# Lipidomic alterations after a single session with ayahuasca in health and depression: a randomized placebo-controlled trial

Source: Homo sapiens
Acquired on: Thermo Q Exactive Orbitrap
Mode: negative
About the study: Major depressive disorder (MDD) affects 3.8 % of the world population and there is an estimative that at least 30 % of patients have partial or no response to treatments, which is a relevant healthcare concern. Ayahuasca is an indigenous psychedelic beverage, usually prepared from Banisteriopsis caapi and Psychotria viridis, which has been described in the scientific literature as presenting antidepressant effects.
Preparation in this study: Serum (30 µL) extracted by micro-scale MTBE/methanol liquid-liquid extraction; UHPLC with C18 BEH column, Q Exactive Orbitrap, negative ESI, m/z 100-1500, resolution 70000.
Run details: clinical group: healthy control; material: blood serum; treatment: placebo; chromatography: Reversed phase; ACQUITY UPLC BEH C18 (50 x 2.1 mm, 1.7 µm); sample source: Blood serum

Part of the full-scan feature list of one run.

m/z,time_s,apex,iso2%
159.9756,543,1.3e5,-
441.0185,543,3.0e5,-
421.2911,543,2.0e5,-
123.9020,543,1.7e5,-
698.3287,543,1.6e5,-
629.3388,543,1.5e5,-
219.9992,543,1.5e5,-
141.0616,543,1.4e5,-
116.4532,543,1.3e5,-
163.0400,543,1.2e5,-
245.1032,543,1.0e5,-
203.0297,544,2.5e5,-
495.3178,544,1.6e5,-
327.2541,544,1.4e5,-
178.0954,544,1.3e5,-
271.1913,544,9.2e4,-
492.2465,545,2.6e5,-
616.2719,545,2.2e5,-
360.0167,545,1.7e5,-
200.1737,545,1.7e5,-
256.9460,545,1.6e5,-
291.0075,545,1.3e5,-
531.2847,545,4.1e5,-
463.3281,545,2.2e5,-
285.2070,545,1.9e5,-
199.1339,545,1.8e5,-
176.9809,545,1.4e5,-
343.1757,545,1.2e5,-
361.1867,546,1.4e5,-
141.0537,546,1.2e5,-
465.5679,547,3.3e5,-
319.0337,547,2.1e5,-
283.1552,547,1.8e5,-
186.1134,547,1.3e5,-
137.0273,547,3.6e5,-
228.0454,547,2.4e5,-
378.0588,547,1.7e5,-
213.0154,547,1.1e5,-
204.0264,547,1.1e5,-
225.1132,547,9.4e4,-
603.3063,548,2.6e5,-
473.2819,548,1.9e5,-
479.3057,548,1.4e5,-
371.2074,548,1.4e5,-
155.1077,548,1.2e5,-
826.5972,548,1.2e5,-
216.9177,549,1.9e5,-
127.0400,549,1.6e5,-
140.9724,549,1.5e5,-
229.1444,549,1.3e5,-
259.1189,549,1.3e5,-
313.2387,550,1.9e5,-
577.5204,550,1.7e5,-
434.8605,550,1.6e5,-
209.0042,550,1.6e5,-
125.0971,550,1.6e5,-
241.1446,550,1.5e5,-
196.9942,550,1.3e5,-
803.2641,550,1.2e5,-
466.3373,550,2.7e5,-
460.3304,550,2.5e5,-
441.0179,550,2.4e5,-
389.1819,550,1.6e5,-
558.3010,550,1.4e5,-
345.2280,550,1.1e5,-
580.5384,551,1.6e5,-
449.0986,551,1.4e5,-
466.5817,551,1.2e5,-
141.0112,552,2.7e5,-
301.0105,552,1.7e5,-
567.2242,552,1.7e5,-
303.1448,552,1.2e5,-
137.0274,553,4.1e5,-
529.2697,553,1.4e5,-
126.9050,553,1.7e5,-
358.9453,553,1.4e5,-
364.9850,554,1.2e5,-
134.8651,554,1.1e5,-
268.9014,554,1.1e5,-
257.1396,555,1.7e5,-
285.2073,555,1.5e5,-
359.1709,555,2.2e5,-
377.0034,555,1.6e5,-
173.1181,555,1.2e5,-
267.2327,555,1.2e5,-
465.2535,556,2.4e5,-
423.3840,556,2.1e5,-
431.2279,556,1.8e5,-
217.1080,556,1.3e5,-
503.2860,556,1.3e5,-
112.0015,556,1.2e5,-
317.1966,556,1.1e5,-
639.5684,557,4.2e5,-
339.3266,557,3.8e5,-
248.0800,557,2.3e5,-
201.0769,557,1.9e5,-
579.5353,557,1.6e5,-
113.0608,557,1.4e5,-
535.3858,557,1.2e5,-
865.5789,558,3.1e5,-
239.1288,558,2.0e5,-
776.6151,558,1.4e5,-
200.1737,558,1.2e5,-
479.3057,558,1.2e5,-
378.9846,558,1.1e5,-
197.3093,558,9.4e4,-
251.1480,558,9.0e4,-
178.0954,558,1.5e5,-
433.3165,558,1.4e5,-
893.6108,558,1.2e5,-
466.5761,558,1.0e5,-
681.3016,559,1.5e5,-
153.0920,559,1.4e5,-
405.2134,559,1.0e5,-
149.0607,559,1.0e5,-
640.5709,560,1.7e5,-
336.9099,560,1.5e5,-
486.3104,560,1.5e5,-
429.2124,560,1.2e5,-
141.0117,560,2.4e5,-
698.3287,560,1.9e5,-
686.5688,560,1.5e5,-
375.2027,560,1.4e5,-
243.1600,560,1.1e5,-
767.2851,560,9.8e4,-
336.9522,560,9.1e4,-
497.3158,561,3.0e5,-
156.9984,561,1.5e5,-
459.2608,561,1.5e5,-
180.0666,561,1.2e5,-
159.1026,561,1.1e5,-
141.0920,561,1.1e5,-
642.5425,562,1.6e5,-
519.3492,562,1.4e5,-
415.1975,562,1.3e5,-
162.0197,562,1.2e5,-
293.8912,562,1.1e5,-
393.2673,562,1.0e5,-
141.0111,563,2.9e5,-
217.0170,563,1.7e5,-
141.0244,563,1.3e5,-
345.2282,563,1.3e5,-
407.2653,563,1.3e5,-
465.5802,563,2.0e5,-
264.9462,563,1.7e5,-
234.1581,563,1.6e5,-
803.2626,563,1.5e5,-
509.3157,563,1.4e5,-
574.9648,564,1.3e5,-
276.9429,564,1.2e5,-
255.1237,564,1.2e5,-
245.1028,564,1.1e5,-
473.2810,564,1.0e5,-
149.0608,564,1.0e5,-
418.9132,564,9.5e4,-
345.1918,564,9.5e4,-
303.1448,564,8.8e4,-
892.6072,565,2.4e5,-
201.0768,565,1.9e5,-
586.3331,565,1.8e5,-
126.9050,565,1.7e5,-
389.1817,565,1.7e5,-
317.1969,565,1.6e5,-
364.8889,565,1.3e5,-
387.3299,565,1.1e5,-
213.0153,565,1.1e5,-
213.1134,565,1.0e5,-
465.2630,565,2.7e5,-
597.3493,565,2.1e5,-
300.2625,565,1.9e5,-
522.2386,565,1.3e5,-
380.0327,566,3.3e5,-
329.2332,566,1.0e5,-
216.9188,567,1.9e5,-
216.9887,567,1.7e5,-
473.3850,567,1.6e5,-
526.3317,567,1.5e5,-
371.2076,567,1.3e5,-
285.2709,567,1.2e5,-
473.2749,567,1.1e5,-
479.3747,568,1.6e5,-
183.0047,568,1.4e5,-
116.9285,568,1.3e5,-
375.2026,568,1.3e5,-
413.2202,568,9.0e4,-
271.2283,568,2.0e5,-
225.1132,568,1.3e5,-
301.1657,568,1.2e5,-
361.1869,568,1.2e5,-
217.0864,569,1.9e5,-
148.9701,569,1.5e5,-
419.2293,569,1.2e5,-
642.2631,570,1.3e5,-
358.9458,570,1.2e5,-
137.0245,570,1.2e5,-
459.2606,570,1.1e5,-
844.6066,570,1.0e5,-
313.1293,570,9.4e4,-
411.3485,570,8.7e4,-
127.0400,571,1.7e5,-
